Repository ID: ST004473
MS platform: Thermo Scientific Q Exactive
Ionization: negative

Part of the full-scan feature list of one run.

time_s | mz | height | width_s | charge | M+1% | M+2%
241 | 422.231 | 4.2e4 | 10 | - | - | -
241 | 201.104 | 4.0e4 | 5 | - | - | -
243 | 217.062 | 3.6e5 | 6 | - | - | -
243 | 327.077 | 3.6e5 | 9 | 1 | 12 | -
243 | 173.072 | 2.6e5 | 7 | - | - | -
243 | 299.260 | 1.7e5 | 9 | - | - | -
243 | 136.040 | 1.7e5 | 10 | - | - | -
243 | 74.940 | 1.5e5 | 6 | - | - | -
243 | 131.038 | 1.5e5 | 6 | - | - | -
243 | 149.061 | 1.5e5 | 6 | - | - | -
243 | 256.020 | 1.3e5 | 6 | - | - | -
243 | 97.965 | 1.2e5 | 8 | - | - | -
243 | 118.001 | 1.2e5 | 10 | - | - | -
243 | 144.035 | 1.1e5 | 7 | - | - | -
243 | 222.011 | 1.1e5 | 6 | - | - | -
243 | 291.210 | 9.3e4 | 4 | - | - | -
243 | 205.075 | 9.1e4 | 4 | - | - | -
243 | 187.055 | 8.7e4 | 5 | - | - | -
243 | 319.241 | 8.7e4 | 4 | - | - | -
243 | 254.071 | 8.6e4 | 6 | - | - | -
243 | 200.093 | 8.4e4 | 6 | - | - | -
243 | 118.066 | 8.3e4 | 7 | - | - | -
243 | 117.983 | 7.9e4 | 5 | - | - | -
243 | 289.102 | 7.6e4 | 4 | - | - | -
243 | 279.160 | 7.2e4 | 6 | - | - | -
243 | 273.021 | 7.0e4 | 4 | - | - | -
243 | 146.032 | 6.9e4 | 6 | - | - | -
243 | 253.145 | 5.6e4 | 6 | - | - | -
243 | 170.051 | 5.6e4 | 5 | - | - | -
243 | 241.181 | 5.3e4 | 10 | - | - | -
243 | 209.155 | 4.3e4 | 5 | - | - | -
244 | 93.035 | 4.2e5 | 9 | - | - | -
244 | 89.970 | 3.6e5 | 6 | - | - | -
244 | 162.020 | 3.6e5 | 7 | - | - | -
244 | 217.043 | 3.0e5 | 4 | - | - | -
244 | 248.980 | 2.3e5 | 5 | - | - | -
244 | 125.946 | 2.3e5 | 4 | - | - | -
244 | 229.044 | 2.3e5 | 4 | - | - | -
244 | 165.019 | 2.2e5 | 9 | - | - | -
244 | 123.949 | 2.2e5 | 6 | - | - | -
244 | 301.983 | 1.9e5 | 4 | - | - | -
244 | 116.004 | 1.8e5 | 10 | - | - | -
244 | 224.008 | 1.6e5 | 6 | - | - | -
244 | 199.970 | 1.5e5 | 5 | - | - | -
244 | 409.093 | 1.4e5 | 6 | - | - | -
244 | 257.052 | 1.4e5 | 6 | - | - | -
244 | 108.920 | 1.4e5 | 4 | - | - | -
244 | 250.977 | 1.3e5 | 5 | - | - | -
244 | 155.083 | 1.3e5 | 6 | - | - | -
244 | 246.983 | 1.3e5 | 5 | - | - | -
244 | 303.980 | 1.3e5 | 5 | - | - | -
244 | 158.127 | 1.2e5 | 10 | - | - | -
244 | 462.990 | 1.2e5 | 5 | - | - | -
244 | 243.028 | 1.1e5 | 6 | - | - | -
244 | 169.007 | 1.1e5 | 7 | - | - | -
244 | 248.034 | 1.1e5 | 9 | - | - | -
244 | 171.004 | 1.1e5 | 6 | - | - | -
244 | 213.150 | 1.1e5 | 7 | - | - | -
244 | 106.923 | 1.0e5 | 5 | - | - | -
244 | 227.166 | 6.9e4 | 6 | - | - | -
244 | 226.005 | 6.6e4 | 5 | - | - | -
244 | 311.223 | 5.3e4 | 6 | - | - | -
244 | 92.051 | 4.3e4 | 6 | - | - | -
246 | 195.089 | 3.8e5 | 4 | - | - | -
246 | 146.025 | 3.7e5 | 32 | 1 | 9 | -
246 | 233.003 | 2.8e5 | 6 | - | - | -
246 | 188.035 | 2.7e5 | 7 | - | - | -
246 | 171.103 | 2.6e5 | 13 | - | - | -
246 | 271.228 | 2.2e5 | 7 | - | - | -
246 | 762.509 | 2.1e5 | 6 | - | - | -
246 | 156.030 | 1.9e5 | 4 | - | - | -
246 | 183.041 | 1.8e5 | 6 | - | - | -
246 | 98.025 | 1.7e5 | 43 | - | - | -
246 | 218.094 | 1.7e5 | 11 | - | - | -
246 | 154.051 | 1.7e5 | 4 | - | - | -
246 | 738.509 | 1.6e5 | 7 | - | - | -
246 | 267.091 | 1.6e5 | 6 | - | - | -
246 | 71.014 | 1.5e5 | 43 | - | - | -
246 | 279.099 | 1.4e5 | 6 | - | - | -
246 | 124.040 | 1.4e5 | 7 | - | - | -
246 | 790.540 | 1.3e5 | 6 | - | - | -
246 | 333.112 | 1.3e5 | 6 | - | - | -
246 | 313.095 | 1.2e5 | 6 | - | - | -
246 | 187.134 | 1.2e5 | 6 | - | - | -
246 | 137.083 | 1.2e5 | 9 | - | - | -
246 | 128.072 | 1.1e5 | 7 | - | - | -
246 | 185.118 | 1.1e5 | 7 | - | - | -
246 | 165.056 | 1.0e5 | 7 | - | - | -
246 | 184.062 | 1.0e5 | 4 | - | - | -
246 | 446.106 | 9.4e4 | 6 | - | - | -
246 | 299.092 | 9.4e4 | 6 | - | - | -
246 | 277.156 | 8.7e4 | 6 | - | - | -
246 | 199.134 | 8.4e4 | 6 | - | - | -
246 | 209.046 | 8.3e4 | 6 | - | - | -
246 | 140.035 | 8.0e4 | 6 | - | - | -
246 | 170.046 | 7.9e4 | 4 | - | - | -
246 | 161.036 | 7.4e4 | 17 | - | - | -
246 | 149.024 | 7.1e4 | 9 | - | - | -
246 | 94.030 | 6.5e4 | 48 | - | - | -
246 | 285.208 | 6.3e4 | 7 | - | - | -
246 | 150.056 | 6.3e4 | 12 | - | - | -
246 | 283.192 | 6.0e4 | 6 | - | - | -
246 | 155.108 | 5.8e4 | 16 | - | - | -
246 | 313.239 | 5.8e4 | 9 | - | - | -
246 | 186.067 | 5.3e4 | 7 | - | - | -
246 | 351.219 | 5.1e4 | 9 | - | - | -
246 | 189.067 | 5.0e4 | 9 | - | - | -
246 | 168.057 | 4.9e4 | 25 | - | - | -
246 | 122.025 | 4.6e4 | 26 | - | - | -
246 | 108.057 | 4.6e4 | 6 | - | - | -
246 | 178.051 | 3.9e4 | 13 | - | - | -
246 | 742.541 | 3.9e4 | 6 | - | - | -
246 | 169.123 | 3.7e4 | 23 | - | - | -
247 | 113.055 | 4.0e5 | 136 | - | - | -
247 | 165.078 | 2.6e5 | 7 | - | - | -
247 | 85.029 | 2.5e5 | 15 | - | - | -
247 | 844.564 | 1.1e5 | 9 | 1 | 56 | -
247 | 184.052 | 1.0e5 | 13 | - | - | -
247 | 215.015 | 6.3e4 | 10 | - | - | -
247 | 324.136 | 4.7e4 | 12 | - | - | -
247 | 224.068 | 4.5e4 | 15 | - | - | -
247 | 125.036 | 4.2e4 | 37 | - | - | -
248 | 135.895 | 2.1e5 | 21 | - | - | -
248 | 342.080 | 1.8e5 | 10 | - | - | -
248 | 868.608 | 1.3e5 | 9 | 1 | 57 | -
248 | 840.577 | 1.2e5 | 7 | 1 | 48 | -
248 | 816.532 | 1.1e5 | 7 | - | - | -
248 | 132.900 | 1.0e5 | 21 | - | - | -
248 | 82.030 | 9.8e4 | 59 | - | - | -
248 | 864.577 | 6.3e4 | 6 | - | - | -
248 | 344.077 | 6.1e4 | 7 | - | - | -
248 | 840.533 | 5.9e4 | 6 | - | - | -
248 | 96.009 | 4.3e4 | 69 | - | - | -
250 | 76.970 | 3.4e5 | 21 | - | - | -
250 | 95.980 | 1.6e5 | 22 | - | - | -
250 | 172.958 | 1.2e5 | 16 | - | - | -
250 | 194.906 | 9.0e4 | 24 | - | - | -
250 | 74.962 | 7.8e4 | 16 | - | - | -
250 | 193.108 | 7.5e4 | 7 | - | - | -
251 | 250.982 | 8.5e4 | 25 | - | - | -
251 | 99.006 | 8.4e4 | 22 | - | - | -
251 | 156.001 | 7.8e4 | 49 | - | - | -
251 | 120.017 | 4.8e4 | 24 | - | - | -
251 | 136.991 | 3.7e4 | 34 | - | - | -
251 | 252.979 | 3.6e4 | 21 | - | - | -
251 | 235.954 | 3.6e4 | 13 | - | - | -
253 | 187.051 | 2.9e5 | 9 | - | - | -
253 | 210.932 | 2.7e5 | 19 | - | - | -
253 | 179.038 | 2.4e5 | 59 | 1 | 10 | -
253 | 146.966 | 1.0e5 | 15 | - | - | -
253 | 96.977 | 1.0e5 | 22 | - | - | -
253 | 816.576 | 7.4e4 | 9 | 1 | 55 | -
253 | 137.892 | 6.9e4 | 19 | - | - | -
253 | 792.532 | 6.6e4 | 10 | 1 | 49 | -
253 | 209.934 | 6.5e4 | 19 | - | - | -
253 | 311.912 | 5.6e4 | 18 | - | - | -
253 | 221.053 | 5.2e4 | 16 | - | - | -
253 | 232.925 | 4.9e4 | 19 | - | - | -
253 | 844.608 | 3.8e4 | 12 | - | - | -
253 | 165.041 | 3.6e4 | 49 | - | - | -
253 | 820.564 | 3.5e4 | 12 | - | - | -
254 | 312.909 | 2.4e5 | 16 | 1 | 21 | 42
254 | 220.179 | 7.2e4 | 87 | - | - | -
254 | 166.984 | 4.7e4 | 37 | - | - | -
254 | 120.020 | 3.7e4 | 36 | - | - | -
256 | 173.004 | 3.2e5 | 12 | - | - | -
256 | 115.004 | 9.5e4 | 31 | - | - | -
257 | 181.062 | 3.1e5 | 9 | - | - | -
257 | 300.968 | 6.7e4 | 19 | - | - | -
257 | 275.982 | 5.4e4 | 16 | - | - | -
257 | 236.033 | 5.0e4 | 10 | - | - | -
257 | 156.005 | 3.8e4 | 46 | - | - | -
257 | 210.843 | 3.7e4 | 12 | - | - | -
257 | 434.893 | 3.6e4 | 15 | - | - | -
259 | 258.921 | 3.6e5 | 24 | - | - | -
259 | 98.967 | 3.0e5 | 38 | - | - | -
259 | 130.957 | 2.9e5 | 16 | - | - | -
259 | 276.978 | 2.4e5 | 15 | - | - | -
259 | 276.932 | 1.8e5 | 19 | - | - | -
259 | 128.999 | 1.8e5 | 41 | - | - | -
259 | 329.923 | 1.5e5 | 19 | - | - | -
259 | 130.996 | 1.2e5 | 25 | - | - | -
259 | 132.954 | 1.2e5 | 15 | - | - | -
259 | 152.884 | 1.2e5 | 18 | - | - | -
259 | 150.887 | 1.2e5 | 19 | - | - | -
259 | 175.001 | 1.1e5 | 22 | - | - | -
259 | 257.925 | 1.0e5 | 22 | - | - | -
259 | 110.899 | 1.0e5 | 63 | - | - | -
259 | 278.975 | 7.8e4 | 18 | - | - | -
259 | 225.026 | 5.8e4 | 16 | - | - | -
259 | 222.991 | 5.4e4 | 18 | - | - | -
259 | 259.921 | 4.9e4 | 24 | - | - | -
259 | 275.936 | 4.7e4 | 19 | - | - | -
259 | 220.971 | 4.3e4 | 36 | - | - | -
259 | 154.881 | 4.0e4 | 16 | - | - | -
259 | 254.939 | 3.8e4 | 55 | - | - | -
259 | 268.801 | 3.5e4 | 10 | - | - | -
260 | 108.902 | 1.5e5 | 64 | - | - | -
260 | 252.942 | 9.8e4 | 72 | - | - | -
260 | 252.055 | 9.5e4 | 49 | - | - | -
